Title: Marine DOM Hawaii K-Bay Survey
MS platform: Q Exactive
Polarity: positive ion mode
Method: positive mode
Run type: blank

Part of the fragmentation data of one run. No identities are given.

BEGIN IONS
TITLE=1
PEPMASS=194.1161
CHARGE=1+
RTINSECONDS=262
107.0491 35
135.0440 486
136.0474 52
194.1173 999
END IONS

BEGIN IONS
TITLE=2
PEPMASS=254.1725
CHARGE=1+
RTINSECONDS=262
90.9766 23
97.8788 20
157.8479 19
183.9122 30
201.9230 23
213.9224 279
221.9931 23
231.9330 84
237.8531 23
254.1723 999
END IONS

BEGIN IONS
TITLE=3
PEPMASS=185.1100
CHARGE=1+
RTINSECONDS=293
81.0702 47
84.9599 999
102.9703 221
114.9564 42
116.0019 26
116.9718 65
117.9796 68
120.9813 66
123.1167 80
125.9862 53
134.0125 27
135.0074 33
143.9968 166
162.0075 150
163.0029 43
163.1148 52
END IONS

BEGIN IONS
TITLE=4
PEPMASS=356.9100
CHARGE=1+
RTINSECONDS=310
90.9768 999
101.9725 31
113.1059 28
220.9348 685
288.9215 318
340.1906 36
END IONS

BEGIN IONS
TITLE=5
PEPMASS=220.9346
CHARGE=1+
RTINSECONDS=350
90.9767 999
91.0543 125
119.0492 477
135.0440 124
163.0391 260
163.0752 65
174.9850 174
178.1225 409
198.0007 83
END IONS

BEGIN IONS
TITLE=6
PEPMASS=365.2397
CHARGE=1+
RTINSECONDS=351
194.1151 999
195.1183 123
343.1120 149
END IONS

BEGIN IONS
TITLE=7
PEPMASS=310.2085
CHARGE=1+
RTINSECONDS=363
101.0598 154
250.1776 999
251.1810 250
286.9222 66
END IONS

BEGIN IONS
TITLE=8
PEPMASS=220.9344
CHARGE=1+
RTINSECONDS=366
90.9767 999
91.0542 142
119.0492 336
135.0439 105
163.0391 247
163.0752 73
174.9848 128
178.1227 421
198.0007 69
END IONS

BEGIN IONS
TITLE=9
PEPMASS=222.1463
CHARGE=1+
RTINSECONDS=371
90.9769 77
91.0542 158
119.0492 438
120.0523 29
135.0442 139
149.0233 241
163.0390 294
163.0754 79
176.9806 369
177.0549 90
177.1272 46
178.1225 351
179.1262 96
194.9919 43
199.9968 452
222.1466 999
END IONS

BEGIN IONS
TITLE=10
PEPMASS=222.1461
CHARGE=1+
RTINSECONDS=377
90.9766 20
91.0544 97
118.0413 15
119.0492 332
135.0441 117
145.0653 15
149.0233 183
158.9713 18
163.0391 207
163.0755 66
164.0434 16
164.0805 14
176.9806 220
178.1225 340
179.1262 58
194.9915 46
199.9960 234
222.1467 999
END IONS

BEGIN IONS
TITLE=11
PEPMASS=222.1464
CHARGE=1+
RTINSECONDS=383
90.9767 39
91.0544 98
118.0416 16
119.0492 245
120.0529 14
135.0442 96
145.0651 14
149.0236 131
163.0391 145
163.0751 50
164.0426 14
176.9806 193
177.0194 14
178.1226 244
179.1257 17
194.9920 22
199.9965 217
222.1469 999
END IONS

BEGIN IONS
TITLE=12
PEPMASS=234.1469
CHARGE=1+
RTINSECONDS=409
84.9599 44
88.0218 142
116.0527 241
117.0571 27
152.9476 101
170.9578 96
179.1067 130
210.9507 56
228.9621 33
234.1469 999
END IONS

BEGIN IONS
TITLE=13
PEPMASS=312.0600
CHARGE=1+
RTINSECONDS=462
90.9766 49
148.0869 51
158.9655 30
170.8175 26
189.1128 36
230.1395 41
232.1307 999
232.1527 51
233.1346 142
254.1406 28
312.0569 110
END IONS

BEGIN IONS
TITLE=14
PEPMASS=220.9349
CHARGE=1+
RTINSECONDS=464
90.9767 999
91.0542 110
119.0492 361
135.0444 111
163.0392 192
163.0751 54
174.9849 135
178.1227 361
END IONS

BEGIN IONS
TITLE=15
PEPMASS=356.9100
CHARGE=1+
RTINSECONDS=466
90.9767 999
220.9346 736
288.9218 285
349.2013 27
END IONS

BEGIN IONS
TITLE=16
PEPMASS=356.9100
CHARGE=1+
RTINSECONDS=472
86.0822 21
90.9767 999
164.0381 21
220.9348 750
282.7607 21
288.9221 322
294.2388 21
306.3031 22
END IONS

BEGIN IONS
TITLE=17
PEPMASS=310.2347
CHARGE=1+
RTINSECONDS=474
78.3795 25
115.9718 30
286.9211 153
310.2343 999
END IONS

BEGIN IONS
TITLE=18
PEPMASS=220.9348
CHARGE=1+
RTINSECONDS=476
90.9767 999
91.0541 110
119.0492 435
135.0444 139
163.0391 235
163.0753 75
174.9850 109
178.1228 317
198.0007 34
END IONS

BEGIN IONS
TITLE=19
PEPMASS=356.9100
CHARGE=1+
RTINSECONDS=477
82.8958 23
90.9767 999
168.9920 25
212.9877 27
220.9348 756
268.1248 24
269.1555 23
278.1722 133
288.9218 353
340.2328 25
END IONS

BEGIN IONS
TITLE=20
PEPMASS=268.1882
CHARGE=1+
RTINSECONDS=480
80.9483 18
90.9768 32
95.0857 21
228.2304 21
250.1777 813
251.1809 221
268.1880 999
END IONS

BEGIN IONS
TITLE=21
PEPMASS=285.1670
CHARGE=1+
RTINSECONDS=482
101.9468 24
114.8660 21
115.0717 24
152.1368 23
285.1669 999
END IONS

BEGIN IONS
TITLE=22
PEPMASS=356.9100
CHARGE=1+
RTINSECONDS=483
87.8612 21
90.9767 999
130.1588 34
220.9347 841
288.9217 290
END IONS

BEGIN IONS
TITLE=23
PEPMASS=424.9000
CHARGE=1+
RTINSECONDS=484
90.9767 999
101.0595 128
160.1492 34
220.9348 636
221.9373 42
288.9215 501
298.9224 36
END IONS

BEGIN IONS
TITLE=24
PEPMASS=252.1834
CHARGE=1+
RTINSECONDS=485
80.9479 147
104.1069 64
104.1325 42
141.0555 42
147.8869 38
184.8885 45
252.1839 999
END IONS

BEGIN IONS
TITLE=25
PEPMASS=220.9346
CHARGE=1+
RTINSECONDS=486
90.9767 999
91.0544 90
119.0492 362
135.0440 108
163.0392 207
163.0754 57
174.9850 70
178.1227 325
198.0011 21
END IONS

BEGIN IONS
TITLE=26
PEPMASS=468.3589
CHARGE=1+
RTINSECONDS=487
121.0371 17
128.9536 26
451.3323 291
452.3349 124
468.3586 999
END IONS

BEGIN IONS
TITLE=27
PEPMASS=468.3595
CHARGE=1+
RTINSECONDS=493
111.9351 23
128.9540 81
451.3341 273
452.3364 169
468.3587 999
END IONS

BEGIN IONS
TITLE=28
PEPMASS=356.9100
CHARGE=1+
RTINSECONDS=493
77.9317 23
90.9767 999
130.1590 116
207.8442 26
217.0562 26
220.9348 817
278.1741 30
288.9202 291
339.2281 46
END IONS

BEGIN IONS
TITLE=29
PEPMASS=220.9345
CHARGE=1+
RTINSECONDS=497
90.9766 999
91.0539 107
119.0491 304
135.0438 99
163.0389 177
163.0753 86
174.9847 121
178.1226 319
198.0011 44
END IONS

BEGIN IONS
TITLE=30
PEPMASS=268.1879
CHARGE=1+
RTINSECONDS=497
80.9478 18
90.9766 47
250.1776 890
251.1809 208
268.1878 999
END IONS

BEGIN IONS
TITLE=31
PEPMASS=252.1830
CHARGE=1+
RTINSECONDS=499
80.9480 312
104.1069 106
184.8882 58
252.1831 999
END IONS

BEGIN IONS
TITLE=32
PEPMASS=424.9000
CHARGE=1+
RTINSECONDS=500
80.9479 33
90.9767 999
98.9210 29
101.0598 44
189.1802 32
194.0538 35
220.9346 931
288.9211 365
END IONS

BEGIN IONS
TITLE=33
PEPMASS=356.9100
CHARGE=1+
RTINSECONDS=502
90.9767 999
108.1486 23
220.9346 671
223.7519 23
278.1721 29
288.9217 279
339.2312 49
END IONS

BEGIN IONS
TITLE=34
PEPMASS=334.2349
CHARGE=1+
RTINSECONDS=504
90.9764 35
221.1437 23
334.2355 999
END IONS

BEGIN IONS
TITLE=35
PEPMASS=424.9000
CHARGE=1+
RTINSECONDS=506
86.8700 27
90.9767 999
188.7935 33
220.9347 834
288.9216 525
414.0786 33
END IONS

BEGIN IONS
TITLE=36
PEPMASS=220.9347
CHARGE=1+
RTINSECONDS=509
90.9767 999
91.0542 91
119.0492 357
135.0440 113
163.0390 206
163.0755 67
174.9847 75
178.1225 318
198.0002 30
END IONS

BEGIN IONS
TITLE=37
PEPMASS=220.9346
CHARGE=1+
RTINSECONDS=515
90.9766 999
91.0543 77
119.0491 333
135.0437 90
163.0390 220
163.0753 77
174.9852 78
178.1225 278
198.0004 25
END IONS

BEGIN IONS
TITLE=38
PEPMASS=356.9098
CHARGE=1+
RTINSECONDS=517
90.9766 999
93.9481 23
220.9345 759
277.2145 33
288.9206 311
339.2292 40
END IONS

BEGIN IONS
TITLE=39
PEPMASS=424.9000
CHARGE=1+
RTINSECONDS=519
90.9767 999
98.0383 27
150.0969 28
182.1531 45
199.1802 30
204.9915 26
220.9346 866
221.9384 50
253.0605 33
288.9207 427
299.8268 30
END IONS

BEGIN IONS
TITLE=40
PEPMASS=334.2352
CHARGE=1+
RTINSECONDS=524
76.3700 28
76.5208 26
106.3368 26
112.1846 28
135.2473 29
137.4979 28
150.2888 31
193.6890 27
197.5002 26
217.5924 32
243.4356 32
320.2405 29
334.2352 999
END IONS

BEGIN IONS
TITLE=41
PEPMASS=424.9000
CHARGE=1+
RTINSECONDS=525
90.9767 999
140.0686 41
172.0956 34
220.9348 870
258.1151 29
260.8019 31
288.9212 417
333.7333 32
370.3087 40
END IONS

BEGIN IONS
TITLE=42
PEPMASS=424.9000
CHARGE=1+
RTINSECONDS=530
76.8846 25
82.0021 25
90.9766 999
211.0923 35
220.9346 807
221.9390 45
288.9216 563
289.9241 35
END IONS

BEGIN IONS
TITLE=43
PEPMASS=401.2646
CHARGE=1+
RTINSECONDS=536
88.0214 391
128.9539 64
144.0924 35
174.8761 39
178.8928 36
291.7906 45
401.2654 999
END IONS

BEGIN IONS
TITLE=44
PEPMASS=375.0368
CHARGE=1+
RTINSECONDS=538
90.9765 96
127.1454 55
162.0948 54
210.9234 60
245.0786 999
246.0808 109
311.9635 62
352.8553 115
END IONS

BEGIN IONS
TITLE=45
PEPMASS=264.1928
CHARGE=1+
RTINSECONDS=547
101.9566 51
104.0016 50
128.9532 257
135.9235 48
264.1930 999
END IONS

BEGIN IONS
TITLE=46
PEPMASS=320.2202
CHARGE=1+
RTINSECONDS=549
80.9482 36
91.0543 94
184.8900 24
244.7632 19
261.2993 17
280.1886 283
320.2205 999
END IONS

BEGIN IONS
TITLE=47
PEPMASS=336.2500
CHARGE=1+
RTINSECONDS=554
80.9480 71
90.9767 51
192.1286 34
295.1664 42
303.8546 42
336.2505 999
END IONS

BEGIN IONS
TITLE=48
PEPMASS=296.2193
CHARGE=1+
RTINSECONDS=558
81.0701 13
83.0853 13
84.9598 22
90.9769 15
100.0757 596
109.1015 15
176.9393 17
186.9231 15
204.9336 56
214.9189 25
232.9282 249
250.9383 129
294.7148 12
296.2197 999
END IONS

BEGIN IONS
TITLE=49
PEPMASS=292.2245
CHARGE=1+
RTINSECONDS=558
90.9768 66
95.0859 42
109.1001 32
191.1440 37
195.9155 49
292.2245 999
END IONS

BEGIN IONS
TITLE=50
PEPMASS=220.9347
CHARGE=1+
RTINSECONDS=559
90.9767 999
91.0541 138
119.0491 394
129.1462 21
135.0439 134
163.0389 259
163.0750 133
174.9851 45
178.1225 409
181.0969 27
198.0005 25
END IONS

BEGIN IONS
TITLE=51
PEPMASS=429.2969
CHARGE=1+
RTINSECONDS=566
83.0854 7
88.0216 116
90.9766 47
95.0856 8
116.0528 221
117.0565 16
148.0249 8
150.0407 46
158.9641 32
226.9511 28
429.2967 999
END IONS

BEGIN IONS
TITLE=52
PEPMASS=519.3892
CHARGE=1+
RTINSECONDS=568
180.0328 35
239.1278 33
249.1936 146
251.2691 36
292.1991 946
293.2018 205
298.1982 37
310.8369 34
451.6871 40
459.3549 139
460.3557 54
519.3890 999
END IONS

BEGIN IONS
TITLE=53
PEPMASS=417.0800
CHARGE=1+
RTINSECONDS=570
90.9767 19
96.9553 13
109.1018 16
201.1109 16
243.8461 17
336.2519 101
387.0413 22
401.2150 18
402.0607 84
403.0641 21
417.0848 999
END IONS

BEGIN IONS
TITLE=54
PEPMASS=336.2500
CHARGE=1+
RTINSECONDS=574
80.9480 29
84.9131 26
90.9764 58
101.0051 26
127.0359 31
249.8688 28
268.9276 31
336.2508 999
END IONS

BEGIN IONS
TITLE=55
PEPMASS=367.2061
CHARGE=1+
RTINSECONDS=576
90.9768 14
132.1733 10
133.0246 11
225.2836 11
337.1565 16
352.1823 76
353.1846 20
355.7254 11
367.2053 999
END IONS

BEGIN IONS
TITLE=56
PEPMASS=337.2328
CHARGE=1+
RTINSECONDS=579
80.9480 62
164.7964 38
184.8901 79
296.1495 214
302.2847 97
337.2319 999
END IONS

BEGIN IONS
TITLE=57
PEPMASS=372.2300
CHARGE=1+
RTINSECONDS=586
77.0845 53
91.9243 68
94.9854 56
113.0557 61
147.9905 65
194.1147 135
195.8735 62
216.0530 66
332.2196 91
336.2508 999
337.2532 338
END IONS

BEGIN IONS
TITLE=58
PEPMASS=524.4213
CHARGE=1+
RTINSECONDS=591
184.8894 17
252.8765 15
320.8632 7
490.3716 19
507.3944 277
508.3975 132
524.4210 999
END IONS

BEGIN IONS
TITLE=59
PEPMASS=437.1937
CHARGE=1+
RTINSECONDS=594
90.9771 23
105.1280 13
107.9666 16
210.1856 177
211.1894 19
227.2131 24
303.1203 55
333.6800 16
437.1944 999
END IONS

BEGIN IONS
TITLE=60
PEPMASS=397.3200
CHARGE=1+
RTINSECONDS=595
95.0856 22
96.9885 22
313.2095 25
340.4222 25
357.1479 126
379.3143 999
380.3165 477
390.3993 22
397.3252 285
END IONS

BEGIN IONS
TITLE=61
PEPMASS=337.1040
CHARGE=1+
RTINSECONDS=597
91.0542 35
125.0152 6
184.8889 14
212.2375 11
246.1981 6
296.1495 15
337.1043 999
END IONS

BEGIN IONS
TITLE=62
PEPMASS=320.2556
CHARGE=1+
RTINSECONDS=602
184.8889 114
252.8755 14
320.2558 999
END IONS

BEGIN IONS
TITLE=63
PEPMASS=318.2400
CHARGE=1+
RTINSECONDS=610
318.0581 12
318.2401 999
END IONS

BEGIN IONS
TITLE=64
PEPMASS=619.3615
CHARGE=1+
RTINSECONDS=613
89.0597 16
167.1974 16
168.9264 14
206.7830 14
423.8715 13
515.3121 47
573.3623 141
574.3672 52
619.3663 999
END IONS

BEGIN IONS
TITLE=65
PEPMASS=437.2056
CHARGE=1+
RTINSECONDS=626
80.9478 21
89.0598 66
90.9767 35
107.9669 27
109.1013 26
210.1853 999
211.1885 160
227.2119 180
228.1946 27
228.2155 27
332.2549 22
344.1743 24
END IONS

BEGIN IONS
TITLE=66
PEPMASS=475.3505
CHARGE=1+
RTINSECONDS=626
196.0944 999
197.0977 100
302.2447 50
475.3505 178
END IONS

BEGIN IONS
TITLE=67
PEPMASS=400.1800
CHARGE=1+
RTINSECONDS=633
128.9535 38
199.0729 55
200.0763 24
300.1637 26
311.2933 125
312.2947 35
318.2401 141
319.2432 42
320.2556 999
321.2590 315
END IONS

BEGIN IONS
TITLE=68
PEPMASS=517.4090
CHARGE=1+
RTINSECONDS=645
193.1311 144
236.1369 999
237.1399 126
238.2162 25
457.3758 102
458.3817 42
517.4099 971
END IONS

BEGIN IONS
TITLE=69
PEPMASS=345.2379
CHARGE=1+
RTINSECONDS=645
88.0218 37
90.9766 345
95.0858 25
116.0530 145
136.0493 24
137.1784 21
140.9729 26
155.0908 24
236.9075 44
345.2387 999
END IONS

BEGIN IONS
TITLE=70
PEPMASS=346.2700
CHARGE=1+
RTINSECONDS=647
90.9766 55
116.0532 10
174.1276 277
184.8884 8
305.2450 11
346.2721 999
END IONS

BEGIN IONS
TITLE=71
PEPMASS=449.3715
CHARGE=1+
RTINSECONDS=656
89.0599 47
133.0858 23
194.1153 999
195.1188 114
196.1693 32
360.3243 55
END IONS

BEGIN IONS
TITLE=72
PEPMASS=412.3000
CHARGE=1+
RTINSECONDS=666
100.0753 35
107.9664 44
109.1010 21
371.1633 351
372.1657 101
376.3188 999
377.3220 355
412.2966 82
END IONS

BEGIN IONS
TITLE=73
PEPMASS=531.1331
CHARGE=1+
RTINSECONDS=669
90.9767 747
119.0856 147
133.0652 30
158.9643 555
169.1099 33
226.9520 473
250.1518 32
250.1778 926
251.1811 999
252.1840 408
296.9489 29
395.2512 33
487.2123 30
531.1337 982
END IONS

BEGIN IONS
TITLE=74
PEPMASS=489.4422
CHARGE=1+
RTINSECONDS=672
80.9479 107
82.9451 64
90.9767 258
95.0857 24
158.9640 157
200.9530 27
210.1852 999
211.1887 163
216.9229 140
218.9195 81
226.9518 205
227.2118 212
234.1463 401
235.1501 51
472.4182 45
489.4401 67
END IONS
